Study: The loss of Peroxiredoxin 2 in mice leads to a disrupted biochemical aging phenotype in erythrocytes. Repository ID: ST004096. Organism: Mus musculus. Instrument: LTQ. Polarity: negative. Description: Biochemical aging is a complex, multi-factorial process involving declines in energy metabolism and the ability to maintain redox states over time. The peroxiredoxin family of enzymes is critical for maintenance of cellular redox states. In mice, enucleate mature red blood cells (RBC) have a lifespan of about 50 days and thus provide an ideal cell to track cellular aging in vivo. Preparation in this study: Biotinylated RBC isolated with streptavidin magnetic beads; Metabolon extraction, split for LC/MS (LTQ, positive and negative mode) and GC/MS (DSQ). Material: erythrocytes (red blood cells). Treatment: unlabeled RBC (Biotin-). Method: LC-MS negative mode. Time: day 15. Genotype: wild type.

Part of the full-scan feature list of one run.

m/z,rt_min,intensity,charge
883.1,5.62,1.6e4,-
876.7,5.63,2.2e4,-
602.2,5.64,2.5e5,1
601.2,5.64,8.9e4,-
600.5,5.64,2.8e4,-
738.5,5.64,2.4e4,-
283.3,5.64,5.9e6,1
567.0,5.64,2.8e5,1
566.2,5.64,6.3e4,-
469.1,5.64,3.9e4,-
328.3,5.64,3.2e4,-
447.5,5.64,2.4e4,-
367.3,5.64,2.3e4,-
149.2,5.64,2.1e4,-
476.3,5.64,2.0e4,-
496.9,5.64,1.8e4,-
104.3,5.64,1.6e4,-
372.5,5.64,1.6e4,-
329.1,5.65,9.9e4,1
834.1,5.65,8.7e4,1
808.0,5.65,4.4e4,-
629.0,5.65,1.6e4,-
347.4,5.66,3.0e4,-
855.4,5.66,1.7e4,-
349.3,5.67,2.5e4,-
309.4,5.68,5.7e4,1
718.6,5.68,1.7e4,-
407.4,5.68,1.7e4,-
842.1,5.68,6.2e4,-
794.2,5.68,2.4e4,1
807.4,5.68,1.7e4,-
820.2,5.69,2.7e4,-
809.1,5.69,2.5e4,-
760.6,5.69,2.4e4,-
787.5,5.69,1.6e4,-
496.7,5.70,8.0e4,1
469.2,5.70,2.7e4,-
514.9,5.70,2.1e4,1
529.0,5.70,1.8e4,-
379.3,5.70,1.8e4,-
172.3,5.70,5.3e4,-
453.3,5.70,4.9e4,1
514.3,5.70,2.6e4,1
786.5,5.72,2.5e4,-
372.9,5.72,2.0e4,-
856.0,5.72,1.2e5,-
334.6,5.72,3.0e4,-
858.1,5.72,2.3e4,-
836.0,5.72,2.2e4,1
219.2,5.73,2.1e5,1
402.3,5.73,1.6e4,-
355.1,5.74,3.1e4,1
406.6,5.74,2.4e4,-
339.5,5.74,2.0e4,-
106.2,5.75,3.1e4,-
528.3,5.75,2.7e4,-
137.1,5.75,1.9e4,-
810.4,5.76,1.8e5,1
297.3,5.76,4.2e4,-
293.2,5.76,2.9e4,-
835.2,5.76,2.6e4,-
452.3,5.76,1.9e4,1
511.8,5.76,1.6e4,-
331.3,5.77,1.6e5,-
594.0,5.77,2.4e4,1
857.1,5.78,6.2e4,-
245.3,5.78,3.9e4,1
574.6,5.78,3.2e4,1
282.4,5.78,2.5e4,-
236.2,5.78,1.6e4,-
843.2,5.79,3.0e4,-
329.3,5.79,2.4e4,-
497.6,5.79,1.8e4,1
497.9,5.80,2.0e4,-
662.8,5.80,1.8e4,-
299.3,5.80,1.7e4,-
478.3,5.80,5.3e4,1
794.1,5.80,1.8e4,-
398.8,5.81,1.9e4,-
777.2,5.82,5.2e4,-
710.9,5.82,3.7e4,-
617.9,5.82,3.6e4,1
604.1,5.82,2.5e4,1
528.4,5.82,1.8e4,-
198.1,5.82,3.9e4,-
762.8,5.82,3.4e4,-
788.5,5.82,2.2e4,-
627.3,5.82,1.8e4,1
855.4,5.83,4.5e4,-
256.3,5.84,3.7e4,-
594.0,5.84,5.2e4,1
789.6,5.84,3.1e4,-
620.6,5.84,2.6e4,-
580.1,5.84,1.9e4,-
350.7,5.85,8.4e4,1
403.4,5.85,8.3e4,-
777.0,5.85,5.4e4,1
200.2,5.85,2.0e4,-
349.6,5.85,1.9e4,-
875.6,5.86,3.7e4,-
